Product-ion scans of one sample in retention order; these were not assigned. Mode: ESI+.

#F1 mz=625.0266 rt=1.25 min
strong (>30%): 622.0280
medium (5-30%): 540.0052 623.0317
weak (<5%): 455.9854 477.9879 558.0173

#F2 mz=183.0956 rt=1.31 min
strong (>30%): 97.9682 113.9636 118.9413
medium (5-30%): 78.9873 95.9738 114.9598 123.0820 131.9722 139.0916 159.9666

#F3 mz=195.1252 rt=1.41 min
strong (>30%): 107.0482 135.0454 168.9292
medium (5-30%): 83.9315 107.0852 136.0471 164.9908 180.9651 183.9149 188.9251

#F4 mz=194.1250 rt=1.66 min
strong (>30%): 107.0492 135.0442
medium (5-30%): 108.0540 117.9278 118.9384 134.8920 163.0317 188.9254 188.9773 191.9104

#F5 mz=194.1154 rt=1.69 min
strong (>30%): 107.0498 135.0444
medium (5-30%): 113.9621 118.9427 119.9492 136.9292 149.9629 162.8991 168.9239 170.9156

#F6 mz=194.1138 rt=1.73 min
strong (>30%): 107.0480 135.0427
medium (5-30%): 98.9617 134.0720 144.9586 148.0354 150.9141 154.9426 170.9175 186.9373

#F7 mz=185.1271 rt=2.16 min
strong (>30%): 97.9699
medium (5-30%): 84.9596 89.9361 90.9474 114.9514 116.9713 118.9398 128.9383 136.9522 141.9588

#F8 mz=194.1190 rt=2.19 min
strong (>30%): 135.0433
medium (5-30%): 107.0499 136.0470 136.9348 170.9105 190.9635 194.1181
weak (<5%): 112.0224 142.9621 172.9491

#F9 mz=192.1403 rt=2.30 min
strong (>30%): 107.0503 135.0436
medium (5-30%): 105.0717 113.0357 124.0516 131.9746 150.9697 157.0366 160.1065 170.9160

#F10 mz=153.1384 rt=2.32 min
strong (>30%): 153.1401
medium (5-30%): 90.9510 96.0806 99.0937 113.9640 115.9616 125.1105 149.9815 151.0292
weak (<5%): 136.9290

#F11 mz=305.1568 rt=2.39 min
strong (>30%): 305.1579
medium (5-30%): 84.9519 133.1006 144.9857 150.9297 179.9129 186.9057 218.8697 224.9416 255.9593

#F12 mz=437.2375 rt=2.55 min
strong (>30%): 437.2380
medium (5-30%): 160.0056 195.0087 213.0859 250.0232 289.0905 304.3350 339.6885 340.1144 387.7542

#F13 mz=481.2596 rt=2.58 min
strong (>30%): 481.2609
medium (5-30%): 102.0533 182.0246 186.0708 349.8637 372.9549 376.9485 390.9290 396.4583 470.0232

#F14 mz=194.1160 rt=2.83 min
strong (>30%): 107.0487 135.0444
medium (5-30%): 74.9764 84.9601 131.9784 132.9694 149.0568 152.9332 175.0023 188.9231

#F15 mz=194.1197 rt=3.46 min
strong (>30%): 107.0491 135.0441
medium (5-30%): 81.0335 113.9894 136.0476 149.9346 154.9434 179.9686 190.9609 194.1163

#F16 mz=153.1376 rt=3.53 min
strong (>30%): 153.1388
medium (5-30%): 84.0671 84.9538 90.8966 106.0632 110.0348 133.9535 134.9387 136.0731 136.0902

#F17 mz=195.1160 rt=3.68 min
strong (>30%): 107.0486 135.0454
medium (5-30%): 84.9270 84.9593 98.9737 107.0261 109.0236 135.0847 137.0377 195.1174

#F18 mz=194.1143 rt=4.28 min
strong (>30%): 107.0480 135.0450
medium (5-30%): 95.0534 108.0538 119.0482 129.0375 134.9211 136.0454 170.9159 186.0992

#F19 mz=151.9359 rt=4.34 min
strong (>30%): 76.9259 90.9065 100.9871 105.0004 106.9805 110.0761 111.0941 131.9328 136.0368 137.0276

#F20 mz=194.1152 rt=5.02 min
strong (>30%): 107.0478 135.0441
medium (5-30%): 84.9588 91.0590 114.0174 141.9659 150.9826 152.9061 154.0722 165.0110

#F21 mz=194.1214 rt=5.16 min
strong (>30%): 107.0490 135.0438
medium (5-30%): 84.9563 105.0697 132.9033 140.9528 142.9644 149.0149 170.9106 172.9249

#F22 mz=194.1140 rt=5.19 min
strong (>30%): 107.0490 135.0439
medium (5-30%): 84.9590 97.9328 105.0726 136.0444 137.0534 152.9695 178.9352 194.1150

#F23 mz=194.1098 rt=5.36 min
strong (>30%): 107.0497 135.0437
medium (5-30%): 90.9022 92.9031 108.0506 117.9456 123.9671 134.9395 136.9910 168.9465

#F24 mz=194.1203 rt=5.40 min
strong (>30%): 107.0479 135.0435
medium (5-30%): 105.0705 108.0570 152.9308 154.9424 168.9228
weak (<5%): 92.8981 123.9615 170.9198

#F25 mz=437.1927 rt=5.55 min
strong (>30%): 437.1903
medium (5-30%): 80.9486 140.9665 158.9139 174.9924 226.9451 249.8918 302.3571 325.0674 399.7949

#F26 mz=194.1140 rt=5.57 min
strong (>30%): 107.0502 135.0431
medium (5-30%): 90.9001 95.0462 108.0543 110.9527 121.0291 168.9245 170.9132 174.8822

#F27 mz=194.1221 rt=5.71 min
strong (>30%): 107.0493 135.0445
medium (5-30%): 90.9053 94.8995 105.0714 136.0459 136.9624 143.0881 143.9090 154.9431

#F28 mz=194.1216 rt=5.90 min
strong (>30%): 107.0496 135.0438
medium (5-30%): 82.9794 90.9896 128.9286 138.0677 142.9431 150.9345 168.9280 188.9357

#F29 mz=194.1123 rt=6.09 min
strong (>30%): 107.0488 135.0435
medium (5-30%): 90.8997 91.0520 96.0872 97.9918 110.0333 114.9638 181.9210
weak (<5%): 172.9518

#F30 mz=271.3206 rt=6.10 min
strong (>30%): 132.9283 146.9624 186.2225 227.0753 271.3177
medium (5-30%): 118.9918 170.9651 184.8855 196.9184 254.2567

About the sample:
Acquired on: maXis
Run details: run type: blank; method: polar C18 reverse phase, positive ESI, maXis Q-ToF
Study: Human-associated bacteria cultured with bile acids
